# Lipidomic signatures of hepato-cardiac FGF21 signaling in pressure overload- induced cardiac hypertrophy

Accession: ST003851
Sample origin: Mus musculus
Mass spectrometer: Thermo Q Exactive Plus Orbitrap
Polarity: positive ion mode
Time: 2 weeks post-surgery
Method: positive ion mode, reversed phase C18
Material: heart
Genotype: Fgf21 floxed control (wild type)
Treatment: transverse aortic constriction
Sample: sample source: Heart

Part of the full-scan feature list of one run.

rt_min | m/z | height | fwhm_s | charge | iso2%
12.80 | 1359.8491 | 4.4e5 | 13 | 1 | 33
12.82 | 1337.8675 | 1.9e5 | 12 | 1 | 34
12.82 | 767.5788 | 1.8e5 | 14 | 1 | -
12.83 | 225.2089 | 1.7e5 | 74 | - | -
12.83 | 173.2010 | 8.2e4 | 196 | - | -
12.92 | 214.2274 | 9.3e4 | 234 | - | -
12.93 | 818.5672 | 1.9e5 | 14 | 1 | -
12.93 | 830.6477 | 1.3e5 | 9 | 1 | -
12.95 | 794.6174 | 7.4e4 | 10 | - | -
12.95 | 402.2481 | 7.0e4 | 82 | - | -
12.96 | 796.5855 | 1.7e6 | 14 | 1 | -
12.96 | 592.5664 | 2.6e5 | 10 | 1 | -
12.96 | 808.6661 | 2.5e5 | 9 | 1 | -
12.96 | 1333.8329 | 2.5e5 | 12 | 1 | 32
12.96 | 574.5558 | 1.3e5 | 9 | - | -
12.96 | 348.2375 | 1.1e5 | 83 | - | -
12.96 | 880.6129 | 7.1e4 | 9 | - | -
12.98 | 856.6811 | 1.9e5 | 12 | 1 | -
12.98 | 869.6761 | 1.6e5 | 13 | 1 | -
12.98 | 870.6967 | 1.4e5 | 11 | 1 | -
12.98 | 1311.8511 | 1.4e5 | 10 | 1 | -
12.98 | 316.2113 | 7.1e4 | 84 | - | -
12.99 | 793.6127 | 1.7e5 | 9 | - | -
12.99 | 460.2686 | 1.4e5 | 81 | - | -
12.99 | 898.7278 | 1.2e5 | 12 | 1 | -
12.99 | 855.6602 | 1.2e5 | 11 | 1 | -
13.01 | 822.6008 | 5.3e5 | 16 | 1 | -
13.01 | 644.5976 | 4.2e5 | 8 | 1 | -
13.01 | 626.5869 | 1.7e5 | 12 | - | -
13.01 | 835.6662 | 1.6e5 | 11 | 1 | -
13.01 | 636.5563 | 1.6e5 | 21 | 1 | -
13.01 | 853.6761 | 1.4e5 | 11 | 1 | -
13.04 | 831.6942 | 1.8e6 | 10 | 1 | 13
13.04 | 171.1853 | 7.9e5 | 94 | - | -
13.04 | 876.6472 | 3.1e5 | 15 | 1 | 20
13.04 | 792.5905 | 1.9e5 | 39 | 1 | -
13.04 | 826.6321 | 8.2e4 | 13 | - | -
13.04 | 330.2271 | 7.0e4 | 72 | - | -
13.07 | 805.6789 | 7.1e5 | 11 | 1 | -
13.07 | 794.5674 | 4.5e5 | 12 | 1 | -
